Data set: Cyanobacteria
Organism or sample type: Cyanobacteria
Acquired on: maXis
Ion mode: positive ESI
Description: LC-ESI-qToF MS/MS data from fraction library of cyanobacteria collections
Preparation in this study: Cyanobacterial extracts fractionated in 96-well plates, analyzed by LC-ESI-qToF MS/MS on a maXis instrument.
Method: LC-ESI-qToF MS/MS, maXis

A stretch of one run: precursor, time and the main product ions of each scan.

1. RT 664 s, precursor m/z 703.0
84.8 | 46
159.0 | 202
193.1 | 50
227.0 | 775
228.0 | 57
242.9 | 73
254.6 | 46
294.9 | 101
321.9 | 47
362.9 | 335
430.9 | 1000
431.9 | 107
441.3 | 46
450.5 | 46
498.9 | 480
499.3 | 46
499.9 | 54
566.9 | 261
567.9 | 69
593.1 | 56
634.9 | 74
669.5 | 81
670.0 | 150
670.5 | 78
699.5 | 47
700.5 | 80
702.9 | 48
703.4 | 54

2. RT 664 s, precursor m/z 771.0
52.5 | 89
108.1 | 95
141.5 | 81
153.0 | 71
154.5 | 86
159.0 | 326
165.4 | 87
175.1 | 77
227.0 | 1000
291.1 | 79
294.9 | 155
362.9 | 140
380.9 | 76
400.2 | 73
430.9 | 174
473.1 | 92
494.6 | 79
495.6 | 69
498.9 | 473
499.9 | 84
556.9 | 68
565.1 | 71
566.9 | 285
570.9 | 73
634.9 | 156
700.1 | 74
702.9 | 81
705.5 | 77

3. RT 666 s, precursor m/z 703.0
77.3 | 44
159.0 | 134
226.9 | 731
227.9 | 55
268.2 | 42
294.9 | 76
348.2 | 42
362.9 | 378
368.4 | 40
373.2 | 43
402.2 | 41
430.9 | 1000
431.9 | 141
498.9 | 308
566.9 | 175
567.9 | 77
568.9 | 59
634.9 | 121
669.5 | 224
670.0 | 54
670.5 | 85
699.0 | 50
699.4 | 56
700.0 | 46
701.4 | 60
701.5 | 48
702.9 | 53
703.2 | 47

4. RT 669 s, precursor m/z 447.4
137.1 | 78
139.1 | 79
147.1 | 72
159.0 | 72
193.1 | 76
193.1 | 79
200.6 | 95
221.1 | 87
226.9 | 279
240.9 | 79
242.9 | 218
243.9 | 121
266.2 | 70
280.1 | 82
308.9 | 102
352.8 | 72
368.8 | 87
375.3 | 699
376.3 | 221
377.3 | 90
381.3 | 115
402.3 | 90
403.3 | 116
412.7 | 72
445.3 | 147
445.4 | 72
447.2 | 133
447.3 | 1000

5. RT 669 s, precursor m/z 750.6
76.5 | 69
159.0 | 102
221.1 | 54
226.9 | 260
241.2 | 69
292.1 | 83
322.3 | 60
340.1 | 65
357.2 | 58
430.9 | 115
447.2 | 80
466.5 | 70
483.9 | 57
491.8 | 74
538.6 | 64
584.2 | 61
611.1 | 58
650.4 | 67
693.3 | 86
707.1 | 58
709.4 | 1000
709.5 | 58
710.4 | 506
711.4 | 466
712.4 | 143
746.9 | 57
750.4 | 71
750.5 | 118

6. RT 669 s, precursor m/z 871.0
62.4 | 77
135.0 | 89
150.5 | 77
159.0 | 79
159.0 | 75
216.9 | 79
227.0 | 1000
228.0 | 145
255.3 | 81
294.9 | 75
336.9 | 87
362.9 | 153
378.9 | 89
430.9 | 92
434.9 | 104
439.5 | 102
498.9 | 202
533.1 | 98
566.9 | 245
634.9 | 136
647.9 | 75
659.3 | 111
702.9 | 132
732.7 | 90
743.5 | 83
745.9 | 90
866.9 | 85
867.6 | 128

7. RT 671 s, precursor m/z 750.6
133.0 | 74
137.1 | 77
159.0 | 120
227.0 | 122
232.1 | 74
291.1 | 72
294.9 | 69
301.0 | 85
319.2 | 90
362.9 | 143
419.2 | 91
430.9 | 80
549.1 | 70
553.3 | 87
567.3 | 70
584.9 | 83
616.4 | 69
651.8 | 69
653.3 | 122
655.4 | 80
693.3 | 109
709.4 | 1000
709.6 | 80
710.4 | 515
711.4 | 760
711.5 | 101
712.4 | 245
720.9 | 77

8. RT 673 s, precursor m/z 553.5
497.3 | 1000
498.3 | 215
499.3 | 45
550.6 | 138
551.6 | 55
553.4 | 50

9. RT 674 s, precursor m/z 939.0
146.1 | 92
210.8 | 94
226.9 | 1000
228.0 | 102
242.9 | 90
267.2 | 90
333.1 | 102
362.9 | 229
378.9 | 84
389.2 | 90
403.3 | 117
430.9 | 147
444.3 | 84
458.8 | 98
490.9 | 82
523.6 | 84
529.1 | 96
559.9 | 90
566.9 | 268
634.9 | 207
642.4 | 98
702.9 | 141
703.9 | 110
770.9 | 188
868.6 | 88
906.8 | 84
907.4 | 92
935.7 | 94

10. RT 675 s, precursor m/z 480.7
104.2 | 31
161.1 | 33
170.7 | 28
181.1 | 49
183.1 | 29
228.3 | 75
240.3 | 32
242.9 | 28
256.3 | 32
256.3 | 35
261.4 | 31
265.1 | 36
277.9 | 28
288.7 | 39
320.9 | 31
321.3 | 31
362.3 | 28
375.4 | 38
383.3 | 34
411.1 | 35
414.3 | 34
433.8 | 28
443.3 | 57
458.2 | 28
464.5 | 31
478.2 | 30
478.5 | 26
480.6 | 1000

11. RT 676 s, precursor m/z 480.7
123.0 | 31
123.1 | 31
142.9 | 38
182.1 | 36
207.2 | 35
223.2 | 32
227.0 | 81
228.2 | 32
242.3 | 32
242.9 | 34
256.3 | 32
267.1 | 39
275.2 | 40
285.3 | 28
313.4 | 36
323.9 | 37
341.2 | 38
371.2 | 26
381.3 | 36
411.0 | 43
413.1 | 34
422.3 | 40
441.3 | 39
479.0 | 29
480.4 | 30
480.6 | 1000

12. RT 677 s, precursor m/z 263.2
56.8 | 52
76.5 | 39
88.0 | 46
124.7 | 38
137.0 | 43
140.1 | 51
165.1 | 47
181.6 | 38
199.9 | 41
207.1 | 38
214.0 | 43
242.9 | 37
261.1 | 632
263.0 | 47
263.1 | 1000

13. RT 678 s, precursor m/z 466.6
153.0 | 43
159.0 | 98
184.9 | 49
190.9 | 55
197.1 | 55
227.0 | 148
229.0 | 45
229.0 | 51
242.3 | 83
252.9 | 44
266.0 | 56
294.9 | 48
315.1 | 44
316.5 | 88
353.8 | 51
354.8 | 50
362.2 | 102
362.9 | 56
400.9 | 55
410.2 | 53
425.3 | 54
430.9 | 31
459.8 | 66
460.9 | 56
464.2 | 51
464.5 | 137
466.3 | 55
466.5 | 1000

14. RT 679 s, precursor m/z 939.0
87.5 | 126
159.0 | 147
226.9 | 1000
228.0 | 93
265.1 | 89
301.2 | 89
354.9 | 107
362.9 | 157
363.5 | 89
363.9 | 93
387.2 | 87
430.9 | 172
440.2 | 95
475.0 | 116
498.9 | 141
566.9 | 167
599.2 | 89
634.9 | 134
643.1 | 93
683.5 | 91
702.9 | 176
766.9 | 101
770.9 | 134
784.9 | 93
797.4 | 89
809.3 | 103
868.1 | 95
881.7 | 93

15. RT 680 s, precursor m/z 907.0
99.1 | 117
102.0 | 136
125.4 | 96
148.3 | 107
159.0 | 289
227.0 | 1000
301.2 | 94
362.9 | 388
385.1 | 96
385.3 | 109
430.9 | 503
447.9 | 94
498.9 | 107
505.9 | 99
530.5 | 101
536.7 | 96
563.3 | 103
566.9 | 128
609.8 | 128
616.9 | 96
634.9 | 241
636.9 | 132
663.4 | 96
702.9 | 241
739.5 | 96
770.8 | 407
805.8 | 105
906.8 | 134

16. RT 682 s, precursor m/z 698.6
137.1 | 65
159.0 | 170
226.9 | 1000
285.2 | 65
309.3 | 66
333.3 | 79
337.4 | 75
352.9 | 70
359.9 | 66
362.9 | 161
372.4 | 72
425.1 | 112
430.9 | 495
441.0 | 73
489.3 | 91
498.9 | 91
545.0 | 72
563.6 | 66
566.9 | 178
634.9 | 89
653.4 | 73
694.9 | 112
695.5 | 81
696.1 | 66
696.6 | 124
698.5 | 230
698.6 | 83
699.0 | 184

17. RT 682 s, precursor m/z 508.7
88.2 | 61
118.7 | 49
168.2 | 56
169.6 | 54
180.2 | 60
184.9 | 50
194.0 | 60
197.1 | 49
256.3 | 96
256.3 | 100
267.2 | 49
284.3 | 99
294.2 | 62
296.2 | 62
320.2 | 49
342.7 | 59
352.3 | 56
371.2 | 81
406.3 | 63
425.1 | 55
439.1 | 50
454.0 | 53
468.3 | 56
475.5 | 54
483.3 | 50
506.5 | 82
508.4 | 60
508.6 | 1000

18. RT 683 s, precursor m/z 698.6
67.3 | 97
78.4 | 81
87.1 | 83
146.1 | 80
159.0 | 275
160.0 | 117
226.9 | 1000
228.0 | 95
235.1 | 102
354.1 | 100
362.9 | 218
372.2 | 133
386.8 | 80
422.9 | 83
425.3 | 104
430.9 | 487
439.1 | 78
498.9 | 229
530.8 | 87
566.9 | 352
624.8 | 83
634.9 | 81
635.7 | 91
669.4 | 80
696.7 | 87
698.5 | 250
698.6 | 117
699.0 | 413

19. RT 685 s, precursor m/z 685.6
48.7 | 56
93.3 | 61
99.1 | 65
135.0 | 65
159.0 | 68
169.1 | 56
200.9 | 55
209.0 | 56
214.2 | 59
226.9 | 360
229.0 | 62
250.1 | 67
272.2 | 66
291.4 | 56
311.3 | 111
330.2 | 58
415.2 | 56
431.9 | 132
515.7 | 56
515.9 | 61
527.3 | 60
531.2 | 56
558.7 | 59
621.5 | 75
660.2 | 73
682.6 | 80
683.4 | 64
685.4 | 1000

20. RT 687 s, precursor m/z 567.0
159.0 | 330
187.1 | 52
221.1 | 50
227.0 | 870
227.0 | 49
273.1 | 59
294.9 | 376
299.4 | 52
322.1 | 50
362.9 | 1000
363.9 | 177
364.9 | 81
430.9 | 544
431.9 | 171
432.9 | 73
452.3 | 56
455.3 | 52
468.3 | 54
498.9 | 111
522.6 | 60
530.5 | 63
532.9 | 49
533.4 | 61
564.3 | 50
564.6 | 91
565.5 | 58
566.6 | 103
567.4 | 71

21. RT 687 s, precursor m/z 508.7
66.2 | 31
127.1 | 32
186.9 | 28
205.2 | 32
226.9 | 44
237.6 | 36
252.1 | 32
256.3 | 42
257.3 | 54
284.3 | 36
285.3 | 27
307.1 | 32
321.9 | 26
352.6 | 31
362.9 | 26
371.2 | 46
376.1 | 27
381.3 | 27
390.2 | 26
439.1 | 29
440.1 | 27
464.0 | 36
469.4 | 32
483.7 | 27
497.5 | 32
506.6 | 32
508.5 | 1000
508.6 | 606

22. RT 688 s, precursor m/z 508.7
81.1 | 20
226.9 | 72
253.1 | 20
256.3 | 27
256.3 | 28
258.3 | 20
270.0 | 23
270.2 | 20
270.3 | 26
282.1 | 22
284.3 | 53
306.9 | 35
311.2 | 22
371.2 | 77
372.2 | 23
400.6 | 23
439.2 | 65
469.3 | 22
469.4 | 20
471.8 | 23
474.8 | 26
475.3 | 23
478.0 | 25
505.4 | 28
506.4 | 20
506.5 | 41
508.4 | 29
508.5 | 1000

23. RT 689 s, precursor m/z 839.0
78.2 | 65
88.0 | 69
91.0 | 64
159.0 | 214
197.9 | 57
211.1 | 64
226.9 | 1000
228.0 | 137
289.2 | 55
294.0 | 64
306.2 | 55
351.8 | 67
362.9 | 196
430.9 | 230
464.9 | 62
469.9 | 58
498.9 | 118
500.9 | 60
503.0 | 57
565.0 | 60
566.9 | 345
567.9 | 73
603.3 | 57
634.9 | 115
679.0 | 58
702.9 | 258
725.4 | 55
769.0 | 55

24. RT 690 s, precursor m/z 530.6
65.6 | 18
147.1 | 20
159.0 | 53
160.0 | 18
182.1 | 28
183.1 | 23
203.1 | 25
227.0 | 223
229.4 | 20
316.8 | 19
362.9 | 67
389.4 | 20
403.6 | 22
413.3 | 19
422.3 | 19
430.9 | 28
447.8 | 34
480.2 | 19
487.8 | 22
497.3 | 23
520.7 | 19
526.8 | 21
527.4 | 28
527.6 | 19
527.8 | 19
528.5 | 55
530.4 | 23
530.5 | 1000

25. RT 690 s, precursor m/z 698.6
46.4 | 48
128.0 | 43
159.0 | 131
192.1 | 47
227.0 | 374
341.1 | 41
362.9 | 110
383.2 | 60
430.9 | 305
498.9 | 125
501.0 | 41
559.0 | 40
562.9 | 41
566.9 | 164
616.9 | 45
670.0 | 86
678.7 | 49
679.2 | 41
692.9 | 43
694.8 | 40
695.5 | 39
696.0 | 42
696.5 | 45
696.6 | 125
697.0 | 39
698.4 | 48
698.5 | 1000
699.0 | 910

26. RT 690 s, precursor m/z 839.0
150.4 | 74
159.0 | 190
174.6 | 73
177.1 | 66
201.7 | 88
226.9 | 1000
291.2 | 66
294.9 | 69
319.2 | 106
362.9 | 154
364.9 | 71
416.9 | 68
430.9 | 169
432.9 | 62
498.9 | 166
502.9 | 62
512.4 | 68
564.5 | 63
566.9 | 447
567.9 | 68
634.9 | 162
637.9 | 63
669.5 | 80
702.9 | 352
703.9 | 110
770.8 | 110
819.2 | 80
838.8 | 100

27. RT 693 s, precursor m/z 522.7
148.0 | 9
166.1 | 8
181.1 | 43
183.1 | 12
184.9 | 14
227.0 | 27
270.3 | 13
291.3 | 11
292.2 | 8
305.2 | 10
310.2 | 14
311.2 | 11
312.3 | 9
320.9 | 11
326.2 | 12
366.2 | 58
367.2 | 24
368.3 | 14
369.3 | 10
453.2 | 12
480.5 | 11
508.4 | 10
519.6 | 9
519.8 | 13
520.4 | 14
520.6 | 28
522.4 | 9
522.6 | 1000

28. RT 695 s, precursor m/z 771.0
55.8 | 51
108.1 | 59
159.0 | 283
227.0 | 1000
263.1 | 77
324.2 | 50
345.2 | 57
362.9 | 301
363.9 | 74
367.0 | 53
401.1 | 56
423.2 | 54
430.9 | 639
431.9 | 71
455.3 | 59
465.2 | 59
497.8 | 56
498.9 | 601
509.5 | 61
566.9 | 353
567.9 | 92
573.5 | 62
585.4 | 59
634.9 | 435
635.9 | 68
640.8 | 56
694.8 | 59
770.8 | 57

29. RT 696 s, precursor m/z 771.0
159.0 | 469
186.7 | 65
201.0 | 66
218.9 | 93
227.0 | 1000
228.1 | 80
263.1 | 65
294.9 | 92
330.9 | 62
362.9 | 157
363.9 | 78
399.4 | 73
417.0 | 73
430.9 | 239
431.9 | 78
463.3 | 66
473.1 | 68
498.9 | 311
561.4 | 64
566.9 | 204
567.9 | 69
616.5 | 77
628.4 | 64
634.9 | 193
702.9 | 70
703.4 | 68
705.6 | 69
770.9 | 65

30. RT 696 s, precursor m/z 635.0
90.2 | 106
120.0 | 112
159.0 | 343
181.1 | 89
214.2 | 106
226.5 | 95
226.9 | 1000
229.0 | 104
266.0 | 87
271.0 | 87
282.3 | 85
294.9 | 87
305.2 | 85
311.3 | 99
312.3 | 97
362.9 | 841
430.9 | 768
432.9 | 171
465.9 | 106
498.9 | 188
535.4 | 93
566.9 | 91
569.3 | 110
599.0 | 118
600.4 | 91
608.7 | 108
632.4 | 131
633.4 | 433

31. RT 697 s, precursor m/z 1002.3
67.6 | 77
112.1 | 95
159.0 | 117
193.9 | 99
200.9 | 77
227.0 | 562
228.0 | 154
286.1 | 84
320.9 | 79
362.9 | 122
388.9 | 75
430.9 | 215
437.0 | 86
458.3 | 79
467.2 | 79
494.6 | 1000
495.6 | 720
496.6 | 129
569.8 | 101
587.2 | 77
634.8 | 77
634.9 | 83
702.9 | 190
736.9 | 84
870.8 | 84
889.8 | 95
899.8 | 101
1000.7 | 131

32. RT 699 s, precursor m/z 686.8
117.1 | 81
146.1 | 74
179.0 | 86
183.1 | 83
207.1 | 84
227.0 | 131
243.9 | 104
311.3 | 88
321.0 | 81
362.9 | 202
374.3 | 83
389.3 | 94
430.9 | 155
477.3 | 86
480.1 | 84
483.3 | 98
519.4 | 76
527.4 | 81
542.4 | 84
550.3 | 84
619.4 | 127
621.5 | 188
652.2 | 102
659.4 | 79
669.4 | 91
683.6 | 96
686.4 | 425
686.6 | 1000

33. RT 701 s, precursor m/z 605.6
159.0 | 117
200.9 | 109
209.1 | 100
229.0 | 92
257.2 | 90
269.0 | 150
270.3 | 135
284.3 | 113
313.3 | 90
336.9 | 131
355.1 | 109
362.9 | 135
368.4 | 98
404.9 | 92
498.9 | 160
505.0 | 94
505.9 | 92
508.5 | 170
515.9 | 90
538.9 | 100
570.8 | 96
589.7 | 92
595.6 | 90
602.6 | 96
603.4 | 361
603.5 | 410
605.4 | 100
605.5 | 1000

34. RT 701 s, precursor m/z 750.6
159.0 | 126
179.0 | 80
187.0 | 80
227.0 | 154
243.3 | 83
251.2 | 81
298.9 | 83
329.2 | 90
361.2 | 76
383.4 | 80
430.9 | 100
447.2 | 100
458.3 | 78
502.8 | 88
517.0 | 92
665.3 | 112
673.2 | 80
686.6 | 227
687.6 | 111
693.3 | 93
694.3 | 83
709.4 | 1000
710.4 | 657
711.4 | 640
712.4 | 327
713.4 | 121
747.8 | 107
750.5 | 123

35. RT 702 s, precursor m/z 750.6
91.0 | 117
144.1 | 117
146.1 | 120
159.0 | 180
226.9 | 237
228.1 | 92
236.5 | 96
244.3 | 103
278.9 | 99
281.1 | 94
293.0 | 90
352.8 | 88
378.9 | 88
430.9 | 174
487.3 | 113
571.9 | 92
617.4 | 90
634.9 | 96
686.6 | 220
709.4 | 1000
710.4 | 218
710.5 | 96
711.4 | 815
711.5 | 107
712.1 | 94
712.4 | 371
747.5 | 245
750.5 | 136

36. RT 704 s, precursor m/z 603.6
48.6 | 101
137.1 | 81
159.0 | 80
161.0 | 97
227.0 | 272
239.9 | 81
242.2 | 87
288.0 | 80
291.2 | 91
340.3 | 78
402.9 | 76
408.3 | 83
425.1 | 86
430.9 | 123
431.9 | 89
440.3 | 99
445.0 | 103
445.3 | 83
467.2 | 81
501.8 | 86
515.4 | 91
557.5 | 76
566.9 | 119
578.9 | 89
601.5 | 89
603.4 | 314
603.5 | 1000
603.6 | 86

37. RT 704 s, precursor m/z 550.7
108.6 | 89
156.1 | 124
159.0 | 73
184.9 | 67
199.1 | 80
217.1 | 89
234.2 | 80
240.2 | 69
254.3 | 73
255.5 | 76
256.3 | 80
268.3 | 69
283.3 | 95
283.9 | 69
288.2 | 87
310.3 | 67
362.9 | 106
422.5 | 75
431.3 | 87
493.4 | 82
508.5 | 626
509.0 | 69
509.5 | 224
510.6 | 97
546.2 | 80
548.3 | 75
550.6 | 1000
551.0 | 73

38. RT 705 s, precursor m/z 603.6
130.0 | 31
159.0 | 51
226.9 | 136
249.1 | 35
270.3 | 42
294.9 | 37
299.2 | 32
309.2 | 33
340.2 | 35
362.9 | 57
363.1 | 42
363.9 | 34
375.7 | 33
381.1 | 32
401.9 | 32
403.0 | 35
430.9 | 161
453.8 | 46
498.9 | 41
508.5 | 40
589.5 | 32
599.9 | 36
600.5 | 48
601.5 | 54
601.5 | 33
603.4 | 109
603.5 | 1000
603.8 | 34

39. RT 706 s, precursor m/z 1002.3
226.9 | 703
341.0 | 97
362.9 | 281
384.2 | 86
388.9 | 113
388.9 | 113
396.9 | 93
430.9 | 102
447.9 | 77
482.5 | 93
486.8 | 91
494.6 | 1000
495.6 | 394
496.5 | 78
498.5 | 86
508.5 | 88
523.6 | 91
566.9 | 172
567.9 | 97
584.6 | 88
635.9 | 80
702.9 | 144
864.8 | 86
876.3 | 80
921.8 | 80
932.7 | 86
974.8 | 108
1000.7 | 100

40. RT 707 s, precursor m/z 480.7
148.1 | 32
159.0 | 27
199.5 | 30
216.9 | 29
228.3 | 27
242.3 | 28
246.4 | 35
253.4 | 25
270.3 | 32
301.9 | 27
322.1 | 23
354.3 | 26
364.8 | 26
384.7 | 24
385.2 | 33
388.2 | 25
412.1 | 33
413.1 | 24
433.3 | 24
439.2 | 30
439.3 | 35
447.3 | 26
474.0 | 28
478.3 | 30
478.3 | 24
478.4 | 26
480.6 | 1000
480.9 | 29

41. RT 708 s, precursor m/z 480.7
130.0 | 44
242.3 | 48
242.3 | 43
269.8 | 39
296.5 | 39
319.3 | 70
343.1 | 45
346.1 | 43
348.9 | 41
355.6 | 45
371.2 | 47
385.2 | 56
412.1 | 45
441.3 | 39
478.3 | 32
478.8 | 59
480.4 | 42
480.5 | 1000
480.6 | 83
480.8 | 48
480.8 | 59

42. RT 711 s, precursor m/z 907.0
159.0 | 193
162.2 | 124
221.1 | 89
227.0 | 1000
227.9 | 104
294.9 | 94
362.9 | 563
413.3 | 87
430.9 | 201
431.0 | 116
449.3 | 94
483.2 | 94
498.9 | 156
508.5 | 87
566.9 | 138
570.4 | 91
578.3 | 96
634.9 | 569
635.9 | 108
702.9 | 201
703.9 | 144
770.9 | 205
771.9 | 124
777.8 | 89
838.8 | 140
842.8 | 104
902.6 | 89
903.6 | 94

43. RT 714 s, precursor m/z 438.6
78.3 | 23
176.0 | 35
176.9 | 22
183.1 | 23
210.1 | 23
227.0 | 65
231.0 | 24
239.2 | 23
242.3 | 24
243.9 | 22
301.5 | 21
304.9 | 23
322.9 | 25
356.4 | 21
369.2 | 22
371.0 | 25
371.2 | 167
372.2 | 33
390.1 | 22
392.5 | 22
394.4 | 25
409.6 | 27
413.4 | 26
436.4 | 22
436.9 | 22
438.5 | 1000
438.6 | 26
438.8 | 29

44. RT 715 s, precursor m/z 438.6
56.5 | 33
91.0 | 33
119.0 | 43
122.2 | 35
144.8 | 54
159.0 | 90
183.1 | 99
190.9 | 41
214.2 | 43
214.3 | 41
220.1 | 43
226.9 | 69
239.2 | 36
254.3 | 35
279.0 | 43
326.9 | 36
370.2 | 33
371.2 | 128
372.2 | 76
373.1 | 32
400.1 | 43
405.2 | 32
417.2 | 40
425.3 | 35
430.7 | 38
438.3 | 53
438.3 | 39
438.5 | 1000

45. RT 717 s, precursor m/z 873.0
159.0 | 111
227.0 | 1000
251.1 | 125
311.9 | 94
362.9 | 415
371.2 | 99
418.9 | 90
430.9 | 343
498.9 | 191
566.9 | 310
634.9 | 179
702.9 | 335
703.9 | 109
704.9 | 150
770.9 | 88
777.8 | 99
785.3 | 94
792.8 | 90
804.8 | 88
838.8 | 121
846.8 | 92
869.5 | 115
870.7 | 103
870.7 | 96
870.9 | 101
871.5 | 97
872.7 | 111
873.3 | 111

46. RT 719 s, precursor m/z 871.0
138.2 | 117
159.0 | 377
189.0 | 80
226.9 | 75
227.0 | 1000
242.9 | 88
301.2 | 82
307.1 | 98
320.9 | 84
322.4 | 82
345.2 | 86
362.9 | 155
373.2 | 84
430.9 | 557
436.2 | 101
485.3 | 96
498.9 | 120
502.9 | 76
533.3 | 78
566.9 | 98
596.3 | 76
619.5 | 92
691.5 | 96
702.9 | 90
712.7 | 82
778.8 | 92
868.7 | 86
869.4 | 76

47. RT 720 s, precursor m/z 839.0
132.1 | 76
136.3 | 49
159.0 | 159
219.0 | 63
226.9 | 1000
232.9 | 61
292.9 | 51
339.2 | 77
352.8 | 50
362.9 | 264
404.0 | 60
430.9 | 194
486.9 | 49
494.6 | 51
498.9 | 81
566.9 | 220
566.9 | 90
607.2 | 59
634.9 | 159
702.9 | 147
703.9 | 69
707.0 | 51
707.3 | 58
728.4 | 52
770.8 | 149
776.1 | 50
829.2 | 53
836.8 | 52

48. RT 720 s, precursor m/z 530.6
137.1 | 69
150.1 | 117
151.5 | 70
159.0 | 133
159.8 | 73
169.1 | 66
178.1 | 69
179.1 | 141
183.1 | 75
194.1 | 69
227.0 | 669
227.0 | 72
272.2 | 83
277.7 | 78
280.2 | 84
280.3 | 78
315.2 | 67
362.9 | 133
368.3 | 84
371.3 | 186
395.0 | 83
412.2 | 116
419.3 | 70
430.9 | 95
433.5 | 80
521.4 | 80
528.6 | 106
530.5 | 1000

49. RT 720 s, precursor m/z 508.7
63.5 | 65
159.0 | 59
185.3 | 56
191.1 | 55
214.1 | 69
226.9 | 70
227.3 | 52
252.9 | 57
255.3 | 56
256.3 | 199
257.3 | 56
271.0 | 55
271.3 | 60
284.3 | 84
285.3 | 52
318.8 | 54
334.5 | 69
372.2 | 55
379.9 | 63
397.2 | 57
439.1 | 60
455.5 | 59
505.5 | 100
506.5 | 56
506.6 | 54
506.9 | 57
508.5 | 1000
508.6 | 968

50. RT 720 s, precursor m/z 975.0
83.4 | 74
159.0 | 196
161.0 | 90
200.9 | 81
209.1 | 78
226.9 | 1000
245.1 | 76
294.0 | 72
294.9 | 72
362.9 | 550
394.9 | 71
430.9 | 346
432.0 | 72
459.3 | 72
469.5 | 72
494.6 | 189
498.9 | 305
566.9 | 150
702.9 | 252
703.9 | 74
706.9 | 72
709.1 | 90
770.9 | 249
838.8 | 271
873.3 | 74
906.8 | 266
971.8 | 86
974.8 | 90

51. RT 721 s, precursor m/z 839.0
60.4 | 45
120.8 | 75
135.1 | 45
159.0 | 172
167.1 | 47
200.1 | 52
226.9 | 1000
228.0 | 72
294.9 | 166
298.0 | 53
362.9 | 296
430.9 | 333
431.9 | 71
435.3 | 46
447.9 | 53
498.9 | 224
530.9 | 49
566.9 | 633
567.9 | 53
568.9 | 83
585.4 | 48
634.9 | 393
685.2 | 55
702.9 | 483
703.9 | 133
770.9 | 236
771.5 | 48
838.9 | 106
